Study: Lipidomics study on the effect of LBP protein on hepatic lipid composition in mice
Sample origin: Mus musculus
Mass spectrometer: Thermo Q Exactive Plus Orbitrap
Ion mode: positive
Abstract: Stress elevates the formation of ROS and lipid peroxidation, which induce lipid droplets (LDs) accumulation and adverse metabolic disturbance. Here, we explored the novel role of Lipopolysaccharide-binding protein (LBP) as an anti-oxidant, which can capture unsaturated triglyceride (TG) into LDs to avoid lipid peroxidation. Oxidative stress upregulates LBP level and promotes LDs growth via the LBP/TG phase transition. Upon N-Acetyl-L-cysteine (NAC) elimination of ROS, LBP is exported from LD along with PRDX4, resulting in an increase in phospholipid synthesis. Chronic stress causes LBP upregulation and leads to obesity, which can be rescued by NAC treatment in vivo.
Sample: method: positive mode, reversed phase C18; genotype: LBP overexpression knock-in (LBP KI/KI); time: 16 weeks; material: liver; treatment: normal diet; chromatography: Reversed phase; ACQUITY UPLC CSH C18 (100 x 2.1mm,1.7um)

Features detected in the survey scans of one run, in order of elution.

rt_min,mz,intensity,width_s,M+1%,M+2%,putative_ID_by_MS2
16.55,943.719,2.2e6,5,56,-,
16.55,714.622,2.1e6,5,-,-,CE 22:6; C49H76O2 [M+NH4]+
16.57,1425.396,2.0e6,4,123,86,
16.64,860.774,6.0e6,6,61,22,
16.64,865.729,3.3e6,6,60,18,C54H98O6 [M+Na]+
16.67,886.790,3.2e6,7,58,-,
16.69,924.804,1.4e7,11,67,-,TG 56:6; C59H102O6 [M+NH4]+
16.69,929.760,7.0e6,7,66,37,
16.71,898.789,2.1e7,7,63,-,
16.71,903.744,1.1e7,7,64,-,
16.76,801.696,4.1e7,6,54,16,
16.76,827.712,2.0e7,6,55,17,
16.76,1606.418,6.5e6,5,100,-,
16.76,817.671,5.5e6,5,52,-,
16.76,843.686,3.0e6,4,-,-,
16.78,796.741,7.1e8,5,55,16,TG 46:0; C49H94O6 [M+NH4]+
16.78,822.756,2.6e8,5,61,-,TG 48:1; C51H96O6 [M+NH4]+
16.78,880.834,2.6e7,6,60,19,
16.78,866.819,2.4e7,5,66,21,
16.78,523.473,1.6e7,5,45,-,C33H63O4+
16.78,551.505,1.0e7,5,37,10,
16.78,1581.406,9.8e6,5,59,-,
16.78,1575.446,9.4e6,5,118,63,
16.78,906.850,9.0e6,5,60,-,
16.78,892.835,7.9e6,6,65,-,
16.78,1601.463,5.7e6,5,111,59,
16.78,1632.433,3.8e6,6,150,81,
16.78,1627.477,3.6e6,5,132,65,
16.78,549.489,3.4e6,5,46,-,
16.78,205.686,2.5e6,5,-,-,
16.78,838.788,2.2e6,5,-,-,
16.78,205.692,2.0e6,5,-,-,
16.80,874.788,4.8e8,5,60,21,
16.80,848.772,3.4e8,6,57,19,TG 50:2; C53H98O6 [M+NH4]+
16.80,900.804,9.8e7,6,68,-,
16.80,1658.447,6.5e6,5,99,52,
16.80,218.694,6.0e6,5,16,-,
16.80,846.757,5.0e6,6,77,-,
16.80,575.505,4.7e6,6,42,-,
16.80,212.190,3.8e6,6,23,-,
